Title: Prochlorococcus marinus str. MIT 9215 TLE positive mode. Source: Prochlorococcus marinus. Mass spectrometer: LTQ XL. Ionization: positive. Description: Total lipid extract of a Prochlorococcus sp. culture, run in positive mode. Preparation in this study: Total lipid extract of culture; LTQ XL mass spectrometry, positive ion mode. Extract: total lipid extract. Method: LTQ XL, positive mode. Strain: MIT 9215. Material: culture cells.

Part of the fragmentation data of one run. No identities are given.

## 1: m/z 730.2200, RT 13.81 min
**large (over 20%)** 533.378	551.279	589.575	712.464	713.226
**medium (5 to 20%)** 550.635	669.438	697.364	698.089	711.257

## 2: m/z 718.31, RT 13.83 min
**large (over 20%)** 285.205	311.306	521.561	539.024
**medium (5 to 20%)** 286.323	371.234	520.525	537.385	577.612	700.477

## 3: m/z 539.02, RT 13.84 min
**large (over 20%)** 229.223	285.080	311.328	520.519	521.574
**medium (5 to 20%)** 237.225	255.205	286.197	310.205	428.334

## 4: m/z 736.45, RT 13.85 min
**large (over 20%)** 469.289	538.362
**medium (5 to 20%)** 467.395	470.286	481.400	495.344	507.341	509.404	537.289	717.986

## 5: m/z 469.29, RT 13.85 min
**large (over 20%)** 185.047	241.122	243.055	413.419
**medium (5 to 20%)** 186.017	203.054	395.279	414.283	450.329	451.229

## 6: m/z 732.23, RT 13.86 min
**large (over 20%)** 371.212	385.300	534.405	535.544	552.210	553.218	704.237	713.502	714.276	715.199

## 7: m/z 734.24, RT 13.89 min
**large (over 20%)** 469.363	507.389	536.434	716.200
**medium (5 to 20%)** 467.295	481.249	495.317	537.446	554.202	715.400

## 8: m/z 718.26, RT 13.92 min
**large (over 20%)** 285.236	311.241	521.468	537.348	538.471	539.212
**medium (5 to 20%)** 371.324	577.553	699.521	700.475

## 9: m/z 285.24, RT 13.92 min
**large (over 20%)** 95.007	97.034	109.066	122.999	137.119	193.219	211.216	229.202
**medium (5 to 20%)** 111.036	230.224

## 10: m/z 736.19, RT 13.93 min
**large (over 20%)** 469.318	538.523	717.777
**medium (5 to 20%)** 467.336	470.282	481.292	495.381	507.312	509.455	537.574

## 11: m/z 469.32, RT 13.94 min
**large (over 20%)** 185.049	202.969	240.995	243.211	259.096	413.207
**medium (5 to 20%)** 173.093	182.989	331.406	452.106

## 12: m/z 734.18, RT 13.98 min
**large (over 20%)** 469.383	507.335	536.437	554.136	715.848
**medium (5 to 20%)** 467.307	481.395	495.375	535.351	537.378

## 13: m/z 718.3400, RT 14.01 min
**large (over 20%)** 285.239	311.263	521.470	539.043
**medium (5 to 20%)** 286.284	309.276	520.440	537.520	577.525	700.274

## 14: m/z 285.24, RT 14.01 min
**large (over 20%)** 94.998	109.015	123.018	137.062	211.131	229.251
**medium (5 to 20%)** 89.034	96.981	111.108	230.094

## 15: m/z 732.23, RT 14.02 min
**large (over 20%)** 385.304	467.393	507.480	534.415	535.499	552.080	590.425	704.212	713.418	714.267

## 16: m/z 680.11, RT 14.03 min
**large (over 20%)** 619.117	644.455	647.171	648.123	649.311	661.357
**medium (5 to 20%)** 621.412	635.207	643.651	660.463

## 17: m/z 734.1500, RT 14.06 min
**large (over 20%)** 469.298	507.303	536.419	716.064
**medium (5 to 20%)** 385.254	467.423	481.220	495.450	553.385	554.190

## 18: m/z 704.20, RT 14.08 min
**large (over 20%)** 357.299	371.202	507.473	525.071	563.493	657.511	685.371	686.439	687.066
**medium (5 to 20%)** 658.231

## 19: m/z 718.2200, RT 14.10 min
**large (over 20%)** 285.240	311.271	521.491	537.992	539.140
**medium (5 to 20%)** 286.287	309.296	520.491	577.639	699.818

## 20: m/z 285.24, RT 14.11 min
**large (over 20%)** 80.969	95.068	97.058	109.036	111.020	123.098	137.141	211.125	229.255
**medium (5 to 20%)** 230.131

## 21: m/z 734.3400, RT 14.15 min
**large (over 20%)** 467.340	469.337	507.407	536.436	716.037
**medium (5 to 20%)** 385.246	481.358	495.379	537.470	554.366

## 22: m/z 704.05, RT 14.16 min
**large (over 20%)** 357.206	371.276	507.527	524.924	561.522	563.616	657.288	658.330	685.379	686.455

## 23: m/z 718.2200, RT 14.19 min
**large (over 20%)** 285.222	311.337	521.536	539.122
**medium (5 to 20%)** 286.234	371.184	537.847	577.624	699.362	700.802

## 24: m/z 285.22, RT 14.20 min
**large (over 20%)** 80.980	95.041	97.000	108.950	111.047	123.075	137.145	211.145	229.267
**medium (5 to 20%)** 150.985

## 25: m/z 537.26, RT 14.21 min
**large (over 20%)** 281.066	503.009	518.909
**medium (5 to 20%)** 285.287	298.762	327.233	353.340	444.400	504.111	519.938

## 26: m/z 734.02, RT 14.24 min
**large (over 20%)** 385.262	467.237	469.333	481.336	507.339	535.379	536.416	553.242	554.168	715.837

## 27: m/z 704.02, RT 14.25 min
**large (over 20%)** 357.227	371.292	506.155	563.513	639.317	657.140	685.246	686.328	687.224
**medium (5 to 20%)** 667.230

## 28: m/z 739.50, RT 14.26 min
**large (over 20%)** 469.324	470.311	511.349
**medium (5 to 20%)** 495.376	512.277
**small (up to 5%)** 301.210

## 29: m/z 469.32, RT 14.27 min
**large (over 20%)** 185.112	241.148	242.988
**medium (5 to 20%)** 203.000	244.079	259.069	307.199	411.308	413.189
**small (up to 5%)** 143.014

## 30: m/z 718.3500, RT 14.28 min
**large (over 20%)** 285.196	286.284	311.301	521.527	538.131	538.967	539.586
**medium (5 to 20%)** 520.398	537.217	700.476
